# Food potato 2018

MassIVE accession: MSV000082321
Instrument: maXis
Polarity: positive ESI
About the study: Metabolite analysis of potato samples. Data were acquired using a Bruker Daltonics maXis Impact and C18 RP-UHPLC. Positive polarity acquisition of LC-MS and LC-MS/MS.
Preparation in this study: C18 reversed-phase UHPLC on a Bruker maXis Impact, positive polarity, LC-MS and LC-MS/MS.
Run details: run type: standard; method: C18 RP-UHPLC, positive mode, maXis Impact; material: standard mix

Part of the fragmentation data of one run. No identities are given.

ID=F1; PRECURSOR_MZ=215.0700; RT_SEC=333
Ion m/z | norm. int.
56.9673 | 45
84.9965 | 51
103.0072 | 106
139.0271 | 45
168.0798 | 41
184.1124 | 1000
185.1169 | 105
212.1070 | 965
213.1111 | 80

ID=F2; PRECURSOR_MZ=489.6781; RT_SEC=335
Ion m/z | norm. int.
268.0958 | 354
269.1000 | 57
276.0926 | 56
294.0993 | 53
305.0809 | 45
314.0857 | 268
319.0971 | 106
328.1014 | 527
329.1041 | 48
333.1128 | 302
334.1023 | 59
342.1175 | 1000
343.1196 | 93
388.1055 | 98
489.6779 | 70

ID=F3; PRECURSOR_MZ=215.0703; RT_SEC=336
Ion m/z | norm. int.
184.1106 | 488
212.1080 | 1000

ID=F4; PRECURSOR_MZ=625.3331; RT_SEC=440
Ion m/z | norm. int.
477.9884 | 54
540.0057 | 126
558.0165 | 47
622.0287 | 1000
623.0317 | 259

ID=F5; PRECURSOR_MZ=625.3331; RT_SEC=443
Ion m/z | norm. int.
477.9880 | 56
540.0054 | 139
622.0287 | 1000
623.0313 | 282

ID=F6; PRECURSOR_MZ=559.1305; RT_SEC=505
Ion m/z | norm. int.
559.1318 | 1000
559.4174 | 103

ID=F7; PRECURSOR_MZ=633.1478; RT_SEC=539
Ion m/z | norm. int.
224.0652 | 26
286.0077 | 22
287.0074 | 25
299.0626 | 36
301.0639 | 36
355.0655 | 30
357.0714 | 57
358.0663 | 29
361.0251 | 25
373.1028 | 27
633.1496 | 1000

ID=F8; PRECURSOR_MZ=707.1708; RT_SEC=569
Ion m/z | norm. int.
324.4272 | 28
357.0746 | 46
707.1680 | 1000

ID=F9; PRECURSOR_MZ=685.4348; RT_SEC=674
Ion m/z | norm. int.
216.9228 | 22
685.4354 | 1000

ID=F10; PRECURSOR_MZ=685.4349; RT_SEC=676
Ion m/z | norm. int.
685.4358 | 1000

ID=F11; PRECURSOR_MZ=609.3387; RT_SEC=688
Ion m/z | norm. int.
283.2570 | 55
607.3312 | 124
609.3376 | 1000

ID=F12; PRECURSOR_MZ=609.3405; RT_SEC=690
Ion m/z | norm. int.
226.9527 | 53
283.2648 | 65
607.3285 | 120
609.3385 | 1000

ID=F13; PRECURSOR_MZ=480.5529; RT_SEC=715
Ion m/z | norm. int.
104.0076 | 41
480.5531 | 1000
